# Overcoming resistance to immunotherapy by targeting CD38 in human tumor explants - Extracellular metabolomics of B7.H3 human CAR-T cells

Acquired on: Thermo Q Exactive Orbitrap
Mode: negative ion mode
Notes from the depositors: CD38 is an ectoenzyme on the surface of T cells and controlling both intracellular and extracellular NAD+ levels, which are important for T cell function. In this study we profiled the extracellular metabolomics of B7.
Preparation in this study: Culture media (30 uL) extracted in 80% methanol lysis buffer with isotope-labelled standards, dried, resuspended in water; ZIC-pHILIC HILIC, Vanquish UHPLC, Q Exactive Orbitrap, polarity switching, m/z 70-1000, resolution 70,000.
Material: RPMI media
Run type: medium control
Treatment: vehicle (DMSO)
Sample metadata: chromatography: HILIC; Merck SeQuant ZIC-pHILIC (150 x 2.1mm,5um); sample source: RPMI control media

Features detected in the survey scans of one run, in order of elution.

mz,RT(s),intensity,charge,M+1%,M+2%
325.167,104,2.8e5,-,-,-
267.107,104,2.8e5,-,-,-
303.232,105,1.7e6,1,30,-
413.197,105,1.6e6,1,27,-
309.152,105,1.5e6,1,20,57
374.244,105,1.1e6,1,26,-
485.133,105,7.9e5,-,-,-
225.132,105,7.6e5,-,-,-
343.227,105,7.3e5,-,-,-
471.117,105,6.3e5,1,30,-
327.164,105,6.1e5,-,-,-
388.155,105,5.4e5,-,-,-
328.236,105,4.9e5,-,-,-
341.179,105,4.5e5,-,-,-
345.243,105,3.7e5,-,-,-
353.200,105,3.6e5,-,-,-
311.132,105,3.5e5,-,-,-
433.332,105,3.0e5,-,-,-
283.137,106,1.3e6,1,16,-
253.217,106,1.0e6,1,22,20
295.137,106,1.0e6,1,24,-
283.110,106,9.2e5,1,22,-
361.238,106,7.3e5,1,25,-
280.952,106,5.3e5,-,-,-
301.216,106,5.2e5,-,-,-
325.147,106,4.2e5,-,-,-
297.116,106,3.5e5,-,-,-
482.175,106,3.4e5,-,-,-
344.231,106,3.0e5,-,-,-
229.082,106,2.7e5,-,-,-
295.228,106,2.7e5,-,-,-
248.581,106,2.6e5,-,-,-
337.145,106,2.6e5,-,-,-
381.135,106,2.6e5,-,-,-
407.164,107,1.8e6,1,23,-
337.053,107,1.7e6,1,21,-
269.211,107,1.2e6,1,21,-
227.201,107,1.1e6,1,16,-
297.243,107,9.9e5,1,21,-
379.215,107,7.4e5,1,20,-
279.123,107,7.2e5,-,-,-
319.228,107,5.7e5,1,28,-
459.251,107,5.5e5,-,-,-
584.357,107,3.8e5,1,33,-
313.148,107,3.4e5,-,-,-
269.085,107,2.7e5,-,-,-
239.059,109,1.9e6,-,-,-
293.644,109,1.3e6,-,-,-
277.144,109,1.1e6,1,12,-
329.169,109,9.1e5,-,-,-
359.222,109,8.8e5,1,24,-
231.069,109,7.9e5,-,-,-
189.104,109,6.8e5,2,21,-
482.239,109,4.5e5,-,-,-
239.129,109,4.0e5,-,-,-
311.222,109,4.0e5,-,-,-
283.191,109,3.3e5,-,-,-
240.058,109,3.0e5,-,-,-
205.159,109,3.0e5,-,-,-
255.069,109,2.9e5,-,-,-
223.028,110,9.5e5,-,-,-
271.227,110,9.0e5,1,19,-
248.079,110,8.5e5,-,-,-
280.621,110,6.3e5,-,-,-
630.343,110,4.2e5,1,37,-
304.064,110,3.7e5,-,-,-
377.200,110,3.1e5,-,-,-
299.258,110,3.0e5,-,-,-
285.206,110,2.8e5,-,-,-
236.096,110,2.6e5,-,-,-
483.251,111,7.9e5,-,-,-
335.222,111,6.1e5,-,-,-
257.175,111,5.6e5,-,-,-
371.015,111,3.7e5,-,-,-
229.053,112,2.5e6,1,13,-
199.170,112,1.8e6,-,-,-
216.124,112,1.1e6,-,-,-
285.043,112,5.0e5,-,-,-
604.328,112,4.7e5,-,-,-
329.671,112,4.0e5,-,-,-
381.080,112,3.4e5,-,-,-
375.217,112,3.2e5,-,-,-
328.161,112,2.9e5,-,-,-
245.048,112,2.7e5,-,-,-
457.235,113,2.3e6,-,-,-
435.251,113,1.9e6,1,26,-
257.048,113,1.9e6,-,-,-
481.235,113,1.4e6,-,-,-
582.341,113,1.1e6,1,34,-
351.127,113,9.3e5,-,-,-
377.233,113,8.4e5,1,31,-
482.294,113,8.0e5,-,-,-
501.215,113,7.1e5,1,29,-
455.220,113,5.6e5,-,-,-
283.074,113,5.0e5,-,-,-
313.238,113,4.7e5,-,-,-
401.087,113,4.2e5,-,-,-
409.236,113,3.9e5,-,-,-
274.047,113,2.9e5,-,-,-
579.390,113,2.7e5,-,-,-
301.642,113,2.7e5,-,-,-
185.154,114,2.1e6,1,13,-
272.124,114,1.4e6,2,27,-
407.220,114,1.3e6,-,-,-
433.235,114,1.0e6,-,-,-
290.996,114,9.6e5,-,-,-
379.249,114,7.2e5,-,-,-
279.629,114,7.1e5,-,-,-
556.326,114,6.6e5,1,36,-
507.056,114,6.4e5,-,-,-
353.049,114,5.1e5,-,-,-
241.053,114,5.0e5,-,-,-
175.088,114,4.3e5,-,-,-
222.040,114,3.7e5,-,-,-
294.652,114,3.6e5,-,-,-
261.149,114,3.5e5,-,-,-
351.217,114,3.4e5,-,-,-
393.230,114,3.2e5,-,-,-
231.033,116,2.0e6,-,-,-
181.054,116,1.8e6,-,-,-
395.066,116,8.0e5,-,-,-
148.051,116,7.7e5,-,-,-
263.005,116,5.2e5,-,-,-
157.052,116,5.0e5,-,-,-
169.123,116,3.9e5,-,-,-
213.022,117,2.1e6,-,-,-
356.077,117,1.2e6,-,-,-
329.233,117,1.2e6,-,-,-
149.009,117,1.1e6,-,-,-
347.107,117,7.2e5,-,-,-
282.056,117,6.7e5,-,-,-
483.169,118,2.1e6,-,-,-
645.268,118,1.8e6,1,49,-
166.040,118,1.2e6,-,-,-
631.252,118,1.1e6,-,-,-
255.630,118,7.1e5,-,-,-
109.040,118,7.0e5,-,-,-
249.032,119,2.5e6,-,-,-
74.005,119,2.1e6,-,-,-
385.074,119,1.2e6,-,-,-
74.245,119,9.3e5,-,-,-
351.184,119,6.7e5,-,-,-
83.274,120,2.3e6,-,-,-
174.038,120,1.9e6,-,-,-
74.246,120,1.7e6,-,-,-
149.043,120,1.3e6,-,-,-
369.068,120,1.2e6,-,-,-
227.038,120,1.2e6,-,-,-
659.284,120,9.8e5,-,-,-
72.999,120,9.5e5,-,-,-
433.047,120,8.6e5,-,-,-
74.357,120,7.1e5,-,-,-
91.740,120,5.7e5,-,-,-
72.277,120,5.4e5,-,-,-
433.016,121,2.2e6,-,-,-
99.986,121,7.7e5,-,-,-
71.991,121,5.8e5,-,-,-
167.038,121,5.0e5,-,-,-
192.063,122,1.9e6,-,-,-
228.126,122,1.8e6,-,-,-
333.123,122,1.6e6,-,-,-
74.246,122,1.3e6,-,-,-
158.028,122,9.7e5,-,-,-
705.148,122,9.5e5,-,-,-
230.137,122,9.1e5,-,-,-
544.178,122,7.2e5,-,-,-
321.091,122,5.2e5,-,-,-
191.978,124,2.5e6,-,-,-
107.036,124,2.3e6,-,-,-
349.086,124,2.3e6,-,-,-
145.052,124,2.1e6,-,-,-
155.107,124,1.2e6,-,-,-
671.193,124,1.2e6,-,-,-
365.215,124,8.8e5,-,-,-
177.092,124,8.0e5,-,-,-
396.086,124,7.1e5,-,-,-
782.410,124,6.8e5,-,-,-
277.017,125,2.5e6,-,-,-
190.033,125,1.4e6,-,-,-
137.940,125,1.2e6,-,-,-
395.066,125,8.6e5,-,-,-
163.113,125,6.6e5,-,-,-
261.106,125,5.9e5,-,-,-
151.040,125,5.3e5,-,-,-
323.106,126,1.7e6,-,-,-
287.085,126,1.3e6,-,-,-
373.084,126,1.1e6,-,-,-
233.092,126,8.7e5,-,-,-
663.193,126,4.4e5,-,-,-
185.097,127,2.0e6,-,-,-
347.243,127,1.6e6,1,27,-
521.104,127,1.4e6,-,-,-
141.092,127,1.0e6,-,-,-
121.029,127,6.9e5,-,-,-
285.206,127,3.7e5,-,-,-
582.340,127,3.6e5,-,-,-
514.283,128,2.4e6,1,35,-
107.050,128,2.1e6,1,9,-
329.094,128,8.2e5,-,-,-
495.125,128,7.7e5,-,-,-
319.227,128,6.3e5,-,-,-
170.073,128,6.1e5,-,-,-
263.627,128,5.1e5,-,-,-
185.118,128,4.9e5,-,-,-
341.281,128,4.3e5,-,-,-
247.072,128,3.2e5,-,-,-
180.030,128,3.1e5,-,-,-
242.012,129,6.6e5,-,-,-
159.102,129,5.7e5,-,-,-
188.006,129,5.4e5,-,-,-
142.100,129,5.0e5,-,-,-
171.102,130,1.6e6,-,-,-
301.121,130,1.4e6,-,-,-
319.075,130,1.1e6,1,24,23
199.769,130,8.3e5,-,-,-
149.072,130,5.2e5,-,-,-
221.154,130,4.9e5,-,-,-
155.086,130,4.8e5,-,-,-
285.125,130,4.3e5,-,-,-
264.984,130,3.7e5,-,-,-
283.191,130,3.2e5,-,-,-
232.624,130,2.9e5,-,-,-
343.212,130,2.6e5,-,-,-
714.181,132,2.4e6,1,35,-
464.301,132,2.3e6,1,19,-
538.131,132,1.8e6,1,28,-
248.092,132,1.8e6,-,-,-
147.056,132,1.7e6,-,-,-
297.134,132,1.6e6,-,-,-
174.056,132,1.1e6,-,-,-
195.113,132,1.1e6,-,-,-
157.087,132,1.0e6,-,-,-
487.121,132,9.7e5,1,23,-
145.052,132,9.7e5,-,-,-
231.589,132,9.1e5,-,-,-
300.157,132,9.1e5,2,35,-
684.219,132,9.1e5,-,-,-
121.052,132,8.2e5,-,-,-
186.998,132,6.4e5,-,-,-
127.076,132,6.3e5,-,-,-
203.557,132,5.9e5,-,-,-
145.087,132,5.6e5,-,-,-
236.038,132,5.6e5,-,-,-
163.062,132,5.2e5,-,-,-
183.102,132,5.0e5,-,-,-
293.149,132,4.9e5,-,-,-
273.170,132,4.3e5,-,-,-
190.050,132,3.7e5,-,-,-
170.118,132,3.6e5,-,-,-
233.038,132,3.4e5,-,-,-
137.072,132,3.3e5,-,-,-
154.087,132,3.3e5,-,-,-
124.051,132,3.3e5,-,-,-
185.027,132,3.2e5,-,-,-
461.142,132,3.2e5,-,-,-
79.957,132,3.2e5,-,-,-
177.078,132,3.2e5,-,-,-
601.322,132,3.0e5,-,-,-
462.285,132,2.9e5,-,-,-
415.067,132,2.9e5,-,-,-
118.041,132,2.7e5,-,-,-
196.097,132,2.7e5,-,-,-
480.144,132,2.7e5,-,-,-
185.082,132,2.6e5,-,-,-
418.041,132,2.6e5,-,-,-
190.145,132,2.6e5,-,-,-
372.156,133,2.6e6,1,21,-
237.124,133,1.9e6,1,15,-
245.129,133,1.5e6,-,-,-
152.108,133,9.4e5,-,-,-
372.100,133,9.2e5,-,-,-
132.056,133,8.3e5,-,-,-
464.185,133,8.1e5,-,-,-
149.060,133,7.4e5,-,-,-
255.630,133,6.5e5,-,-,-
386.208,133,5.7e5,-,-,-
171.067,133,5.6e5,-,-,-
154.022,133,4.7e5,-,-,-
381.211,133,4.7e5,-,-,-
408.123,133,4.7e5,-,-,-
236.092,133,4.4e5,-,-,-
247.108,133,4.0e5,-,-,-
548.146,133,3.5e5,-,-,-
159.067,133,3.1e5,-,-,-
339.156,133,3.1e5,-,-,-
274.083,133,2.9e5,-,-,-
317.114,133,2.9e5,-,-,-
178.051,133,2.8e5,-,-,-
230.012,133,2.7e5,-,-,-
232.924,134,2.0e6,-,-,-
154.947,134,1.3e6,-,-,-
588.177,134,7.2e5,1,24,-
474.077,134,4.5e5,-,-,-
267.098,134,4.3e5,-,-,-
151.984,134,3.8e5,-,-,-
200.986,134,2.6e5,-,-,-
184.097,135,3.6e5,-,-,-
237.088,135,2.7e5,-,-,-
151.007,135,2.7e5,-,-,-
391.081,136,1.1e6,-,-,-
407.076,136,7.1e5,1,16,-
135.050,136,7.0e5,-,-,-
202.108,136,4.4e5,-,-,-
226.017,138,1.6e6,1,10,9
136.053,138,5.9e5,-,-,-
138.056,138,5.6e5,-,-,-
122.024,138,3.5e5,-,-,-
107.061,140,2.4e6,1,7,-
144.045,140,1.0e6,-,-,-
259.033,140,9.4e5,-,-,-
229.022,140,4.6e5,-,-,-
253.046,142,1.0e6,1,13,-
491.105,142,6.4e5,1,27,-
336.976,142,5.5e5,-,-,-
108.045,142,2.8e5,-,-,-
150.043,143,8.0e5,-,-,-
145.014,143,4.5e5,-,-,-
115.003,143,3.4e5,-,-,-
123.045,144,5.2e5,-,-,-
112.985,145,1.9e6,-,-,-
135.051,145,5.4e5,-,-,-
152.035,145,4.8e5,-,-,-
176.071,147,2.0e6,1,13,-
199.007,147,1.4e6,1,9,6
238.054,147,1.0e6,-,-,-
137.063,147,2.8e5,-,-,-
125.024,148,2.4e6,1,7,-
167.046,148,7.0e5,-,-,-
137.035,148,6.7e5,-,-,-
135.061,148,6.6e5,-,-,-
135.060,148,4.9e5,-,-,-
191.082,148,2.7e5,-,-,-
106.041,149,2.5e6,-,-,-
109.040,149,1.2e6,-,-,-
132.057,149,6.7e5,-,-,-
133.040,149,4.6e5,-,-,-
82.041,149,3.5e5,-,-,-
105.045,149,2.9e5,-,-,-
149.001,150,1.9e6,1,4,-
116.907,150,1.8e6,-,-,-
118.904,150,1.8e6,-,-,-
162.894,150,6.8e5,-,-,-
160.897,150,6.6e5,-,-,-
120.901,150,5.7e5,-,-,-
113.024,150,3.3e5,-,-,-
179.011,151,2.8e5,-,-,-
228.033,154,6.1e5,1,18,-
136.053,154,4.9e5,-,-,-
138.019,154,3.2e5,-,-,-
171.012,155,2.0e6,1,8,5
137.024,155,2.9e5,-,-,-
241.073,156,7.0e5,-,-,-
74.991,156,2.6e5,-,-,-
145.052,158,1.9e6,-,-,-
232.924,158,1.8e6,-,-,-
121.052,158,1.7e6,-,-,-
132.056,158,1.5e6,-,-,-
163.062,158,1.5e6,-,-,-
122.036,158,1.2e6,-,-,-
131.036,158,1.2e6,-,-,-
148.051,158,1.2e6,-,-,-
136.051,158,1.2e6,-,-,-
134.036,158,8.5e5,-,-,-
175.062,158,8.2e5,-,-,-
171.067,158,7.8e5,-,-,-
157.052,158,7.0e5,-,-,-
108.020,158,6.7e5,-,-,-
133.052,158,6.5e5,-,-,-
118.041,158,5.9e5,-,-,-
159.067,158,5.5e5,-,-,-
150.067,158,5.5e5,-,-,-
162.067,158,5.1e5,-,-,-
107.025,158,5.1e5,-,-,-
149.047,158,4.9e5,-,-,-
147.067,158,4.9e5,-,-,-
95.025,158,4.8e5,-,-,-
187.062,158,4.8e5,-,-,-
189.078,158,4.6e5,-,-,-
120.056,158,4.5e5,-,-,-
161.046,158,4.4e5,-,-,-
111.020,158,4.4e5,-,-,-
186.078,158,4.3e5,-,-,-
177.078,158,4.3e5,-,-,-
80.012,158,4.3e5,-,-,-
110.036,158,4.3e5,-,-,-
119.025,158,4.2e5,-,-,-
124.051,158,4.2e5,-,-,-
202.073,158,4.1e5,-,-,-
164.046,158,3.9e5,-,-,-
292.891,158,3.8e5,-,-,-
172.063,158,3.8e5,-,-,-
216.088,158,3.7e5,-,-,-
152.046,158,3.7e5,-,-,-
160.051,158,3.6e5,-,-,-
178.062,158,3.5e5,-,-,-
96.969,158,3.4e5,-,-,-
166.062,158,3.4e5,-,-,-
198.078,158,3.4e5,-,-,-
130.041,158,3.3e5,-,-,-
214.073,158,3.2e5,-,-,-
